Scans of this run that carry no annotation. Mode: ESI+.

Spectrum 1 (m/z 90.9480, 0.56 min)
- HIGH (above 50% of base peak): 72.9374,90.9480
- LOW (below 15%): 53.0616,55.9346,56.0651,57.9351,58.9429,65.0388,75.9457

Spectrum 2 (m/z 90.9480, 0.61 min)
- HIGH (above 50% of base peak): 72.9373,90.9479
- LOW (below 15%): 55.9346,63.9657

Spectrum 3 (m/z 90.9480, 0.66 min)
- HIGH (above 50% of base peak): 72.9373,90.9479
- MID (15-50%): 55.9346
- LOW (below 15%): 57.9350,59.0069,59.9306,63.9969,78.9594

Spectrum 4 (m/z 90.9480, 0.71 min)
- HIGH (above 50% of base peak): 72.9373,90.9479
- MID (15-50%): 55.9346
- LOW (below 15%): 59.8872,75.9350

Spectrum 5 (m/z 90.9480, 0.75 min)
- HIGH (above 50% of base peak): 72.9373,90.9479
- MID (15-50%): 55.9346
- LOW (below 15%): 57.9350,58.9429,67.9287,77.9132

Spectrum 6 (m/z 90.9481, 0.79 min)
- HIGH (above 50% of base peak): 72.9373,90.9479
- LOW (below 15%): 55.9346,58.0770

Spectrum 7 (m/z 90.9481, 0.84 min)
- HIGH (above 50% of base peak): 72.9374,90.9479
- MID (15-50%): 55.9346
- LOW (below 15%): 69.0237

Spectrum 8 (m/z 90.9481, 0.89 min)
- HIGH (above 50% of base peak): 72.9373,90.9479
- MID (15-50%): 55.9346
- LOW (below 15%): 61.0384,65.0387

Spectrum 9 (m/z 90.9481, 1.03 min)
- HIGH (above 50% of base peak): 72.9373,90.9479
- MID (15-50%): 55.9346
- LOW (below 15%): 55.9878

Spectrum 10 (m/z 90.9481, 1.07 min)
- HIGH (above 50% of base peak): 72.9374,90.9479
- MID (15-50%): 55.9346
- LOW (below 15%): 53.0569,57.9350,64.9346,65.0388,73.0845,75.0841

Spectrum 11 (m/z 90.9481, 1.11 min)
- HIGH (above 50% of base peak): 72.9374,90.9479
- MID (15-50%): 55.9346

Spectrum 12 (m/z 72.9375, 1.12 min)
- HIGH (above 50% of base peak): 55.9346,72.9373
- MID (15-50%): 70.9420
- LOW (below 15%): 53.9392,53.9474,54.9471,55.0544,61.0927,62.0057,62.9489

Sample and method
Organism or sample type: Mus musculus
Acquired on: Orbitrap ID-X
Preparation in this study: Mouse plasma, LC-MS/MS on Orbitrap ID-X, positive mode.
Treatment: Daboia russelii venom
Method: positive mode, Orbitrap ID-X
Time: 24 h
Material: plasma
Data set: Snake Metabolomics bothrops Daboia
Tags: Snake Metabolomics
